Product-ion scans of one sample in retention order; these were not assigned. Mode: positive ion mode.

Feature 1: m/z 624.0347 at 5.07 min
475.9948 (4)
477.9877 (6)
540.0059 (14)
558.0181 (5)
622.0292 (100)

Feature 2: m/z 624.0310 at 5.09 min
477.9908 (5)
540.0055 (12)
558.0178 (5)
622.0292 (100)

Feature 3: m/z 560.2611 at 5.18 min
173.1272 (7)
185.0984 (7)
191.1171 (7)
249.9644 (6)
298.9334 (8)
349.8002 (7)
356.2731 (7)
363.8107 (8)
388.1819 (7)
390.9670 (7)
410.1084 (7)
453.1084 (6)
467.7731 (7)
469.0567 (7)
473.3120 (7)
520.2031 (11)
524.2322 (7)
538.6941 (7)
540.2081 (7)
557.2496 (8)
558.2466 (11)
560.2644 (100)

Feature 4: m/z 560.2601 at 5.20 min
293.2248 (8)
329.2009 (8)
363.2111 (14)
364.0840 (11)
374.4173 (8)
406.9225 (8)
424.9841 (7)
426.5200 (7)
434.8341 (9)
445.0949 (8)
447.0958 (9)
454.8512 (7)
465.0048 (7)
481.2819 (7)
483.1962 (7)
493.4212 (7)
496.7246 (8)
524.2285 (11)
524.2622 (10)
533.1606 (8)
558.2482 (24)
560.2571 (100)

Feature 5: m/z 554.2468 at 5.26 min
125.0697 (10)
154.1576 (11)
200.8994 (10)
227.1438 (10)
246.9403 (11)
273.8936 (10)
315.9156 (10)
373.9131 (10)
379.4056 (10)
402.8899 (11)
408.7313 (12)
435.8932 (12)
500.1932 (11)
500.2240 (18)
518.2132 (14)
534.2273 (15)
535.2170 (10)
536.2310 (32)
537.2515 (14)
538.2582 (14)
552.2321 (60)
554.2421 (100)

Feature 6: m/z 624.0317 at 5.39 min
477.9864 (5)
540.0045 (13)
558.0160 (5)
622.0287 (100)

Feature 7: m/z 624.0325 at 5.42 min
540.0057 (12)
558.0175 (4)
622.0294 (100)

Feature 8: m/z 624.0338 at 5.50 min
477.9884 (5)
540.0052 (13)
558.0128 (5)
622.0290 (100)

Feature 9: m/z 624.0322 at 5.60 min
477.9890 (6)
540.0074 (14)
558.0155 (5)
622.0295 (100)

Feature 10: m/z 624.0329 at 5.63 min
475.9950 (4)
477.9884 (6)
540.0067 (14)
558.0168 (6)
622.0288 (100)

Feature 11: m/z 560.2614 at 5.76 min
157.0945 (5)
208.0049 (7)
227.1495 (5)
234.1253 (5)
333.1156 (5)
337.2470 (10)
338.2573 (6)
398.1428 (6)
403.0851 (5)
430.2392 (7)
472.1129 (5)
474.0392 (5)
504.2154 (6)
506.2275 (33)
507.2336 (7)
519.2361 (6)
524.2344 (14)
525.2366 (10)
554.2418 (14)
557.2344 (9)
558.2342 (13)
560.2612 (100)

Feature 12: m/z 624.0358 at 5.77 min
393.9704 (4)
477.9880 (4)
540.0061 (14)
558.0163 (4)
622.0286 (100)

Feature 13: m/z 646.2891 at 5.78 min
203.1111 (6)
384.0712 (6)
399.6722 (6)
421.1684 (6)
433.3491 (6)
476.0432 (6)
484.1761 (7)
485.0480 (6)
494.8540 (6)
499.3001 (6)
513.0912 (6)
519.8484 (6)
526.9423 (6)
533.3531 (6)
554.2473 (100)
555.2496 (20)
556.2411 (12)
560.2606 (17)
571.6894 (7)
572.2533 (12)
629.2197 (6)
644.0109 (15)

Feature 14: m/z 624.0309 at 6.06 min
477.9917 (6)
540.0063 (15)
558.0190 (6)
622.0287 (100)

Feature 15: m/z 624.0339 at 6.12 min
475.9933 (5)
477.9879 (6)
540.0072 (17)
558.0153 (4)
622.0284 (100)

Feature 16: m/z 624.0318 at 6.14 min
477.9927 (6)
540.0054 (14)
558.0181 (6)
622.0292 (100)

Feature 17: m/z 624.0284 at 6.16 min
477.9897 (6)
540.0056 (16)
558.0168 (4)
622.0289 (100)

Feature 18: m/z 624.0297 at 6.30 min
477.9912 (6)
540.0063 (13)
558.0176 (6)
622.0284 (100)
624.0352 (4)

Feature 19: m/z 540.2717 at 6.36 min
116.0096 (10)
132.0510 (10)
143.0190 (10)
148.0031 (10)
178.9629 (12)
233.0605 (28)
233.1890 (100)
234.1914 (17)
299.0010 (10)
305.0167 (12)
308.0899 (11)
322.9904 (10)
373.1397 (11)
377.0598 (11)
388.9807 (10)
395.2570 (10)
413.2734 (10)
414.3065 (10)
502.2444 (12)
520.2275 (13)
520.2574 (20)
538.2567 (65)

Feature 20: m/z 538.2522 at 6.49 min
129.1013 (9)
194.0057 (10)
233.1859 (10)
247.0777 (7)
252.0420 (7)
275.0044 (8)
353.2851 (8)
390.9194 (7)
393.9395 (8)
408.4291 (7)
414.2375 (8)
416.1557 (7)
421.9817 (8)
423.9300 (7)
446.5107 (9)
447.2890 (7)
454.1847 (7)
474.5638 (8)
502.2365 (19)
503.2250 (11)
520.2375 (37)
538.2479 (100)

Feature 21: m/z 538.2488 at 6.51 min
147.9983 (18)
215.9760 (10)
288.9054 (11)
295.1223 (10)
299.9180 (10)
331.2148 (11)
352.9109 (10)
397.8398 (11)
402.1625 (12)
416.0580 (11)
434.0619 (10)
437.1815 (10)
438.1766 (11)
440.9639 (14)
442.5409 (12)
453.6796 (11)
502.2292 (19)
503.2489 (20)
520.2404 (30)
521.2287 (16)
521.2604 (11)
538.2516 (100)

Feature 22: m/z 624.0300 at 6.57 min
477.9896 (7)
540.0055 (13)
558.0170 (5)
622.0287 (100)

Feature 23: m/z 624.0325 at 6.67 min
477.9907 (8)
540.0049 (15)
558.0166 (5)
622.0302 (100)
624.0313 (4)

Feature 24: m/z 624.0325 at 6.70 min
477.9902 (7)
540.0065 (13)
558.0135 (6)
622.0292 (100)

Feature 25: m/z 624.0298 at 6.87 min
477.9880 (6)
540.0070 (17)
558.0162 (6)
622.0294 (100)

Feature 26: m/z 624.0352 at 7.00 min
475.9922 (4)
477.9888 (6)
540.0046 (14)
558.0171 (5)
622.0289 (100)

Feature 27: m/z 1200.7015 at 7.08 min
120.0786 (34)
129.1007 (30)
199.1040 (27)
201.0877 (32)
216.0948 (41)
229.0836 (39)
229.1171 (28)
244.0930 (96)
246.1068 (43)
249.1245 (32)
303.0950 (27)
312.1443 (25)
330.1674 (29)
357.1380 (100)
358.1346 (27)
360.1544 (31)
374.1718 (33)
387.1889 (27)
470.2221 (41)
471.2253 (25)
553.2657 (27)
571.2685 (30)

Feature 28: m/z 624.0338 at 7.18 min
455.9838 (4)
477.9893 (5)
540.0054 (12)
558.0175 (6)
622.0286 (100)

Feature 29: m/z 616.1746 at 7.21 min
151.0057 (5)
158.1190 (5)
236.0539 (5)
275.8863 (4)
395.9094 (4)
402.2066 (5)
428.8245 (5)
437.0319 (5)
437.0860 (5)
439.0396 (5)
443.4082 (4)
480.9323 (4)
485.1533 (4)
494.5001 (4)
506.9607 (5)
521.3608 (4)
555.1493 (4)
556.6526 (4)
557.1633 (47)
558.1616 (11)
614.1878 (12)
616.1754 (100)

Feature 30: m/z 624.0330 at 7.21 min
477.9881 (6)
540.0051 (14)
558.0146 (4)
622.0288 (100)

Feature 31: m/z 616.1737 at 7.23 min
89.8813 (2)
117.0601 (3)
227.1165 (2)
271.1564 (2)
339.9722 (2)
396.3804 (3)
415.2020 (2)
419.9032 (2)
439.9950 (2)
452.9512 (3)
464.4641 (3)
473.4587 (2)
490.7893 (2)
498.1435 (3)
541.9828 (3)
555.1704 (5)
557.1635 (38)
558.1619 (17)
559.1732 (5)
565.6904 (3)
614.1841 (8)
616.1754 (100)

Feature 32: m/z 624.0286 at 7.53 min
477.9901 (6)
540.0059 (15)
558.0182 (6)
622.0291 (100)

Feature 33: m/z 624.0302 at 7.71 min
477.9888 (4)
540.0045 (10)
622.0282 (100)

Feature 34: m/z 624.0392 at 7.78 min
477.9900 (6)
540.0051 (13)
558.0159 (5)
622.0291 (100)

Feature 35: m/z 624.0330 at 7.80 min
477.9905 (5)
540.0070 (12)
558.0181 (4)
622.0289 (100)

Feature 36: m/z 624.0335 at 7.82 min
477.9906 (5)
540.0073 (12)
558.0186 (4)
622.0299 (100)

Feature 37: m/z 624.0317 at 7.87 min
475.9956 (5)
477.9899 (6)
540.0061 (14)
558.0162 (5)
622.0284 (100)

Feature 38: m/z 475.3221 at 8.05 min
150.1340 (3)
177.1570 (3)
212.0116 (3)
233.9794 (3)
242.9377 (3)
247.9796 (3)
253.1588 (4)
253.9067 (4)
257.9279 (4)
258.9419 (4)
265.9773 (4)
287.9459 (4)
296.2863 (3)
318.8939 (3)
323.1337 (3)
340.3727 (3)
347.2254 (4)
379.2776 (3)
385.8484 (5)
403.8251 (3)
407.8706 (4)
475.3227 (100)

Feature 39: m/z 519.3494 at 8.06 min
104.1068 (5)
104.1388 (3)
124.9992 (4)
147.1180 (3)
148.1288 (4)
184.0718 (19)
202.0235 (2)
264.2691 (2)
271.8157 (2)
290.0570 (3)
295.9677 (3)
325.2334 (2)
335.2535 (3)
335.9807 (2)
364.3650 (2)
370.4266 (3)
387.6957 (3)
392.9961 (3)
459.2549 (3)
474.9500 (3)
500.3039 (4)
519.3479 (100)

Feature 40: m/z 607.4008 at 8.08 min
202.9383 (3)
223.1154 (3)
309.1495 (3)
322.1290 (3)
342.8850 (3)
401.4847 (3)
424.8425 (3)
424.8814 (3)
432.9808 (3)
438.2645 (3)
448.1020 (3)
454.9742 (3)
482.9292 (3)
491.8440 (3)
516.0171 (3)
523.2487 (4)
524.1413 (3)
535.9674 (3)
546.3054 (3)
552.2759 (3)
552.9964 (3)
607.4008 (100)

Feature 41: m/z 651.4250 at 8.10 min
91.0569 (4)
104.0636 (5)
129.0997 (7)
288.8886 (5)
309.9337 (4)
407.0667 (4)
409.3910 (4)
420.9072 (4)
431.4290 (5)
453.8963 (4)
457.2182 (4)
468.0181 (4)
478.1996 (4)
483.9310 (4)
487.4882 (5)
494.8453 (4)
522.8979 (5)
527.5685 (5)
561.2120 (4)
622.0279 (4)
649.4156 (4)
651.4258 (100)

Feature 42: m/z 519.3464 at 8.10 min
86.0935 (6)
104.1143 (6)
184.0734 (25)
202.0234 (6)
224.9652 (6)
247.9982 (6)
257.9372 (7)
264.2635 (10)
268.1595 (7)
281.7818 (6)
290.1552 (6)
311.0208 (7)
323.9782 (7)
329.9051 (6)
339.0922 (7)
367.9102 (6)
368.0477 (7)
369.1405 (6)
419.1981 (10)
438.6894 (7)
446.9734 (8)
519.3491 (100)

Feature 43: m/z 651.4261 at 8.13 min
136.0558 (11)
198.0909 (11)
215.0850 (11)
230.9115 (10)
245.2042 (12)
250.9595 (11)
375.2531 (11)
377.9838 (11)
383.0579 (15)
385.4455 (10)
403.9688 (10)
446.9229 (11)
453.8922 (11)
486.1884 (14)
501.2278 (12)
503.4893 (11)
551.3967 (13)
553.8436 (11)
578.3519 (10)
588.8619 (11)
635.4055 (15)
651.4315 (100)

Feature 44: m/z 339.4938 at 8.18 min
130.0779 (66)
131.0057 (54)
138.9169 (53)
151.9440 (61)
162.9149 (55)
164.9435 (58)
167.9835 (70)
179.0002 (54)
186.2165 (69)
186.9224 (88)
206.9814 (57)
211.9588 (76)
220.8973 (70)
237.0121 (54)
241.9863 (55)
262.9511 (61)
284.0685 (65)
288.9294 (60)
300.8704 (58)
301.0085 (53)
319.1569 (53)
331.2094 (100)

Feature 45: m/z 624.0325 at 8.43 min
393.9687 (5)
455.9862 (4)
477.9891 (5)
540.0053 (14)
558.0173 (6)
622.0292 (100)

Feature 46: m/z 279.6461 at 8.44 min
98.9858 (17)
104.1050 (38)
112.9894 (33)
118.9185 (40)
124.9957 (30)
130.0279 (18)
136.9297 (51)
154.9390 (14)
157.8988 (13)
158.0349 (15)
162.9452 (68)
163.0104 (14)
166.0658 (24)
172.9544 (16)
180.9558 (41)
184.0728 (100)
185.0781 (23)
192.9564 (31)
208.0083 (14)
210.9689 (49)
240.0979 (19)
254.9986 (14)

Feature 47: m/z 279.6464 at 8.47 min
104.1060 (25)
112.9897 (28)
118.9180 (42)
124.9987 (24)
130.9987 (24)
136.9317 (55)
154.9441 (18)
158.0339 (10)
161.9510 (9)
162.9458 (48)
163.0155 (14)
163.9548 (15)
166.0603 (14)
167.0638 (10)
180.9564 (20)
184.0728 (100)
198.9703 (17)
210.9700 (21)
224.1024 (9)
240.0329 (9)
240.0977 (18)
241.1088 (10)

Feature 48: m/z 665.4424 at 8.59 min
184.9439 (4)
185.1335 (4)
196.0347 (3)
233.1698 (3)
276.0616 (4)
286.0306 (4)
375.0450 (4)
383.1748 (4)
438.8854 (4)
469.3409 (4)
482.1333 (4)
491.2217 (5)
523.5171 (5)
572.5465 (5)
574.1191 (3)
576.8309 (3)
622.0248 (12)
630.7885 (5)
636.8713 (4)
642.4232 (4)
658.5646 (5)
665.4440 (100)

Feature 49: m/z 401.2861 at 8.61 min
117.9576 (5)
184.0785 (3)
185.0116 (3)
188.9167 (3)
195.8898 (3)
207.9789 (3)
216.9805 (3)
248.9332 (3)
258.9355 (3)
260.9667 (3)
296.2949 (12)
296.9202 (3)
299.1019 (3)
304.8670 (3)
307.9748 (3)
310.9297 (3)
313.9515 (3)
323.2265 (3)
329.9847 (3)
378.9789 (3)
391.8881 (3)
401.2869 (100)

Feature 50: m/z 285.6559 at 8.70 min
104.1076 (16)
112.9907 (22)
118.9193 (18)
125.0011 (12)
130.9986 (11)
136.9309 (32)
154.9422 (17)
160.9747 (7)
162.9473 (40)
163.0196 (7)
163.9532 (11)
172.9530 (9)
175.9774 (7)
180.9579 (26)
184.0735 (100)
192.9555 (26)
194.9327 (7)
198.9707 (10)
204.9590 (7)
210.9684 (37)
216.9776 (7)
236.9817 (8)

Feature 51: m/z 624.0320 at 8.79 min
393.9690 (5)
475.9919 (5)
477.9898 (7)
540.0057 (16)
558.0174 (6)
622.0300 (100)

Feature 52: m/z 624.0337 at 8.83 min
477.9905 (7)
540.0067 (14)
558.0193 (5)
622.0292 (100)

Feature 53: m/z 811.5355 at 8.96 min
102.0533 (4)
104.1102 (7)
112.0883 (4)
171.1193 (4)
184.0688 (6)
199.1064 (7)
363.6969 (4)
456.3254 (4)
537.4523 (5)
565.9230 (5)
605.6276 (5)
614.6534 (4)
617.3455 (4)
618.3398 (4)
622.0399 (5)
647.9390 (5)
648.3545 (4)
662.6011 (4)
674.3898 (5)
723.4890 (5)
776.7352 (5)
811.5353 (100)

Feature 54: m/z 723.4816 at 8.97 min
104.1075 (3)
120.0812 (2)
168.1074 (3)
184.0699 (2)
190.1251 (2)
234.9637 (2)
387.0690 (2)
388.0250 (2)
498.3538 (2)
523.8635 (2)
543.2258 (2)
611.2140 (2)
617.1475 (3)
622.0489 (2)
622.2009 (2)
637.4595 (2)
640.0851 (2)
653.7270 (2)
677.1575 (2)
708.2436 (2)
708.4926 (2)
723.4831 (100)

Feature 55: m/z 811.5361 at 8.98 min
184.0736 (12)
194.0059 (9)
200.0792 (8)
211.1338 (7)
221.1044 (7)
251.1551 (8)
308.1217 (8)
315.0915 (8)
327.1422 (7)
418.3960 (8)
425.3288 (7)
448.8102 (7)
460.2496 (7)
479.2886 (7)
482.2238 (8)
488.4954 (8)
510.2690 (7)
568.9760 (7)
602.2234 (8)
653.0148 (8)
688.3851 (10)
811.5339 (100)

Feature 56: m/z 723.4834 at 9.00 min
120.0817 (2)
129.1027 (2)
165.0224 (2)
227.0986 (2)
302.8722 (2)
321.0581 (2)
330.1147 (2)
358.6961 (2)
383.2215 (2)
433.1089 (2)
436.6991 (2)
497.2744 (2)
506.3648 (2)
603.7183 (2)
607.9899 (2)
610.7855 (2)
611.5186 (2)
622.0217 (3)
624.4313 (2)
631.2833 (2)
720.5842 (2)
723.4827 (100)

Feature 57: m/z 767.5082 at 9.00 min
129.0985 (7)
130.9873 (6)
184.0734 (8)
185.1226 (5)
280.1671 (5)
372.1943 (5)
381.9796 (6)
481.2378 (5)
505.0937 (5)
533.0636 (6)
545.9515 (5)
546.9797 (5)
547.6223 (5)
562.6603 (5)
610.3871 (5)
617.6711 (5)
644.0534 (5)
699.9466 (6)
722.2039 (5)
754.6521 (5)
756.3907 (5)
767.5101 (100)

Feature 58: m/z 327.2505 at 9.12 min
48.0370 (10)
104.1125 (10)
117.0682 (14)
131.1172 (10)
136.9300 (15)
144.1018 (10)
145.0974 (18)
159.0842 (12)
170.1053 (11)
171.9431 (10)
199.1430 (13)
202.9640 (10)
207.0016 (10)
224.9225 (14)
227.1739 (11)
233.9795 (10)
252.9532 (10)
253.9512 (10)
256.0340 (10)
303.9925 (13)
313.1977 (10)
327.2482 (100)

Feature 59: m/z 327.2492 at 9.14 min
105.0702 (9)
117.0731 (8)
133.0950 (11)
136.9275 (13)
137.9755 (9)
144.9199 (7)
169.1037 (7)
171.1133 (11)
173.1320 (9)
192.9526 (9)
201.1279 (8)
211.9211 (9)
230.9542 (10)
232.9302 (7)
232.9515 (8)
234.9707 (8)
236.9907 (7)
242.8881 (7)
256.9762 (9)
267.2113 (7)
270.0762 (7)
327.2486 (100)

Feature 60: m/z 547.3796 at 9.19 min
184.0747 (20)
208.0000 (16)
219.0906 (6)
228.9740 (5)
305.0341 (6)
319.9573 (6)
320.8194 (6)
328.9155 (6)
340.8390 (5)
341.3042 (8)
349.8186 (6)
365.3077 (7)
370.1087 (6)
381.8748 (6)
386.9866 (7)
387.2216 (6)
394.4493 (6)
426.8774 (6)
450.7431 (6)
477.2297 (6)
500.7512 (6)
547.3795 (100)

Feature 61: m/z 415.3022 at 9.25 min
124.9984 (6)
174.9177 (6)
184.0816 (8)
223.9247 (8)
233.0000 (7)
257.0049 (7)
257.0400 (8)
263.8684 (8)
264.0333 (7)
266.9389 (7)
271.0648 (6)
272.8568 (6)
279.0325 (7)
279.1089 (9)
283.9007 (6)
291.9005 (6)
307.2174 (6)
310.9578 (6)
331.2199 (9)
333.0515 (6)
337.2068 (11)
415.3031 (100)

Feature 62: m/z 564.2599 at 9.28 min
172.9524 (12)
184.0673 (14)
210.9671 (16)
228.9752 (13)
340.9200 (13)
380.2445 (11)
409.5002 (13)
459.2210 (63)
460.2216 (22)
468.2131 (16)
477.2275 (100)
477.5604 (11)
478.2297 (27)
481.2295 (15)
495.2384 (15)
496.2426 (13)
530.7141 (16)
534.2494 (29)
535.2472 (17)
562.3702 (14)
562.4088 (13)
564.2587 (15)

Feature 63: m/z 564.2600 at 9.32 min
136.9321 (13)
154.9356 (10)
172.9570 (15)
174.9467 (12)
184.0708 (15)
192.9537 (19)
210.9688 (13)
311.2668 (10)
445.5401 (11)
459.2176 (48)
460.2192 (12)
461.2130 (10)
468.0443 (10)
468.2195 (21)
468.7292 (17)
477.2271 (100)
478.2259 (10)
479.2382 (14)
495.2332 (26)
497.1816 (10)
512.7266 (15)
534.2551 (20)

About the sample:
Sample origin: Mus musculus
MS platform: maXis
Preparation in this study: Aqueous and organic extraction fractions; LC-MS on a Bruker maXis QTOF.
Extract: aqueous
Title: Mouse dataset
